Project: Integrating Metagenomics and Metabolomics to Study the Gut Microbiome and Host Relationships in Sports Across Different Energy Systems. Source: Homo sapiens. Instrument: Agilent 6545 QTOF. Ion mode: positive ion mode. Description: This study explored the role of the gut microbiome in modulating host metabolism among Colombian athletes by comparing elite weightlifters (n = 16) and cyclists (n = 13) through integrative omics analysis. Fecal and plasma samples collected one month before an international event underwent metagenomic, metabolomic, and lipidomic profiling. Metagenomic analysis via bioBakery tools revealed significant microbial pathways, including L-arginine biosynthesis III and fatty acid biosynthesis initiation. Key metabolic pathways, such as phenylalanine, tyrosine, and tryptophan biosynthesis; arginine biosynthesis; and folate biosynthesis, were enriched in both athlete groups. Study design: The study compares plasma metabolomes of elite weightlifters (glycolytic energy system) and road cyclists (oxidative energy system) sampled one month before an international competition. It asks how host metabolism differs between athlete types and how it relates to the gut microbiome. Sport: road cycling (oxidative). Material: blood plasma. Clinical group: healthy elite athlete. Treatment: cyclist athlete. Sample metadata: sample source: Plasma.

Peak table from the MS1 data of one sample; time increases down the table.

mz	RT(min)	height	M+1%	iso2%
865.492	18.17	3.2e3	-	-
199.170	18.17	1.4e3	-	-
600.507	18.17	1.3e3	-	-
877.479	18.17	1.3e3	-	-
571.430	18.18	4.7e3	84	-
75.936	18.18	2.2e3	-	-
339.365	18.18	1.6e3	-	-
729.624	18.18	1.6e3	-	-
83.930	18.20	2.5e3	-	-
133.930	18.20	1.7e3	-	-
857.499	18.20	1.5e3	-	-
94.899	18.20	1.5e3	-	-
92.903	18.20	1.4e3	-	-
101.949	18.22	2.1e3	-	-
141.113	18.22	1.8e3	-	-
121.040	18.22	1.6e3	-	-
617.475	18.22	1.6e3	-	-
224.128	18.23	4.3e3	-	-
619.491	18.23	4.2e3	40	-
96.938	18.23	3.4e3	-	-
84.937	18.23	3.3e3	-	-
410.763	18.23	2.0e3	-	-
319.194	18.23	1.9e3	-	-
110.913	18.23	1.6e3	-	-
284.295	18.25	2.3e3	-	-
220.868	18.25	1.3e3	-	-
99.925	18.27	3.2e3	-	-
575.467	18.27	1.8e3	-	-
572.433	18.27	1.6e3	-	-
121.072	18.27	1.5e3	-	-
89.906	18.28	1.8e3	-	-
770.569	18.28	1.3e3	-	-
101.940	18.30	2.1e3	-	-
86.945	18.30	2.0e3	-	-
119.087	18.30	1.7e3	-	-
766.533	18.30	1.4e3	-	-
117.958	18.32	1.7e3	-	-
156.890	18.33	2.0e3	-	-
137.964	18.33	2.0e3	-	-
911.462	18.35	1.3e3	-	-
67.935	18.37	2.7e3	-	-
140.951	18.37	2.2e3	-	-
907.435	18.37	2.1e3	63	101
98.951	18.37	1.9e3	-	-
222.112	18.37	1.7e3	-	-
883.437	18.37	1.6e3	55	96
184.885	18.37	1.5e3	-	-
201.159	18.37	1.3e3	-	-
243.006	18.40	2.2e3	-	-
302.020	18.42	7.8e3	-	-
122.054	18.42	1.5e3	-	-
89.950	18.42	1.4e3	-	-
112.100	18.46	2.5e3	-	-
549.417	18.46	1.5e3	-	-
303.023	18.46	1.3e3	-	-
346.009	18.48	3.1e3	-	-
111.091	18.51	1.7e3	-	-
80.993	18.51	1.5e3	-	-
102.947	18.53	3.3e3	-	-
68.943	18.53	1.7e3	-	-
114.948	18.53	1.5e3	-	-
400.937	18.61	1.4e3	-	-
91.948	18.63	1.3e3	-	-
72.954	18.65	5.8e3	-	-
96.961	18.71	2.5e3	-	-
262.857	18.78	1.9e3	-	-
90.957	18.81	3.6e3	-	-
81.947	18.81	1.4e3	-	-
454.786	18.84	2.8e3	-	-
91.948	18.86	1.3e3	-	-
128.963	18.89	1.4e3	-	-
379.784	18.91	1.8e3	-	-
597.643	18.91	1.5e3	-	-
365.790	18.91	1.3e3	-	-
453.826	18.93	1.9e3	-	-
128.951	18.94	8.0e3	11	-
379.833	18.94	1.7e3	-	-
307.800	18.94	1.3e3	-	-
424.831	18.96	2.1e3	-	-
406.791	18.98	2.2e3	-	-
410.788	18.98	1.3e3	-	-
294.790	18.99	1.5e3	-	-
159.854	18.99	1.4e3	-	-
318.792	19.01	7.8e3	-	-
451.789	19.01	4.6e3	17	-
361.794	19.01	2.4e3	-	-
251.810	19.01	2.1e3	-	-
363.789	19.03	9.0e3	-	-
312.802	19.03	2.0e3	-	-
525.714	19.03	2.0e3	-	-
104.948	19.03	1.3e3	-	-
100.932	19.04	4.1e3	-	-
85.929	19.04	1.4e3	-	-
235.870	19.08	4.6e3	21	-
75.974	19.08	1.5e3	-	-
671.643	19.09	2.0e3	-	-
316.796	19.09	1.9e3	-	-
471.794	19.09	1.8e3	-	-
168.925	19.09	1.3e3	-	-
71.940	19.12	7.9e3	-	-
55.943	19.12	2.3e3	-	-
118.943	19.14	5.1e3	-	-
217.860	19.16	1.7e3	-	-
364.791	19.16	1.5e3	-	-
141.959	19.16	1.3e3	-	-
71.949	19.17	4.6e3	-	-
87.944	19.17	2.4e3	-	-
88.959	19.17	2.0e3	-	-
205.859	19.17	1.3e3	-	-
114.948	19.19	1.7e3	-	-
480.717	19.22	2.3e3	-	-
117.935	19.24	5.4e3	-	-
89.950	19.24	2.5e3	-	-
128.972	19.24	1.4e3	-	-
114.967	19.27	1.4e3	-	-
67.935	19.29	2.2e3	-	-
435.719	19.29	1.3e3	-	-
178.922	19.31	1.7e3	-	-
125.927	19.32	1.4e3	-	-
91.948	19.34	2.1e3	-	-
69.934	19.36	2.9e3	-	-
115.963	19.36	1.3e3	-	-
90.957	19.37	6.7e3	-	-
74.945	19.37	1.9e3	-	-
88.952	19.39	7.5e3	-	-
115.943	19.39	4.4e3	-	-
112.956	19.39	2.8e3	-	-
170.867	19.39	1.8e3	-	-
206.917	19.41	3.1e3	-	-
195.875	19.41	1.8e3	-	-
180.887	19.41	1.7e3	-	-
91.955	19.42	3.7e3	-	-
74.953	19.42	3.1e3	-	-
188.906	19.42	1.3e3	-	-
172.862	19.44	8.2e3	-	-
218.867	19.44	6.9e3	-	-
73.954	19.44	4.3e3	-	-
109.944	19.44	2.1e3	-	-
197.890	19.44	1.8e3	-	-
507.724	19.44	1.6e3	-	-
207.874	19.44	1.4e3	-	-
105.945	19.45	3.0e3	-	-
216.872	19.45	1.5e3	-	-
84.946	19.45	1.4e3	-	-
97.953	19.47	8.9e3	-	-
178.872	19.47	3.9e3	-	-
97.933	19.47	2.6e3	-	-
97.008	19.47	2.3e3	-	-
131.974	19.47	1.7e3	-	-
176.877	19.47	1.3e3	-	-
319.795	19.47	1.3e3	-	-
130.966	19.49	3.7e3	-	-
107.950	19.49	2.9e3	-	-
144.867	19.49	2.5e3	-	-
244.866	19.49	2.0e3	-	-
53.940	19.49	1.9e3	-	-
161.870	19.50	5.4e3	-	-
81.963	19.50	1.9e3	-	-
106.954	19.50	1.5e3	-	-
334.786	19.50	1.4e3	-	-
396.965	19.50	1.3e3	-	-
73.938	19.52	8.0e3	-	-
208.883	19.52	5.3e3	-	-
162.877	19.52	4.8e3	-	-
90.904	19.52	2.4e3	-	-
188.877	19.52	2.1e3	-	-
236.877	19.52	1.4e3	-	-
100.956	19.54	4.8e3	-	-
509.719	19.54	4.1e3	24	-
79.942	19.54	3.5e3	-	-
111.968	19.54	2.0e3	-	-
113.984	19.54	1.5e3	-	-
230.890	19.54	1.3e3	-	-
56.943	19.55	6.4e3	-	-
86.937	19.55	4.2e3	-	-
105.954	19.55	3.1e3	-	-
74.936	19.55	2.0e3	-	-
113.975	19.55	2.0e3	-	-
73.969	19.55	2.0e3	-	-
296.808	19.55	1.6e3	-	-
86.945	19.55	1.5e3	-	-
453.729	19.55	1.3e3	-	-
103.940	19.57	2.9e3	-	-
101.941	19.57	2.4e3	-	-
122.964	19.57	2.4e3	-	-
140.951	19.57	2.0e3	-	-
177.885	19.57	1.8e3	-	-
114.964	19.57	1.3e3	-	-
90.966	19.59	5.5e3	-	-
177.865	19.59	4.9e3	-	-
160.862	19.59	1.5e3	-	-
179.880	19.60	6.6e3	-	-
88.942	19.60	4.1e3	-	-
196.883	19.60	2.6e3	-	-
334.836	19.60	2.1e3	-	-
143.860	19.60	2.1e3	-	-
89.959	19.60	1.6e3	-	-
100.948	19.62	5.2e3	-	-
284.808	19.62	1.3e3	-	-
101.949	19.64	1.9e3	-	-
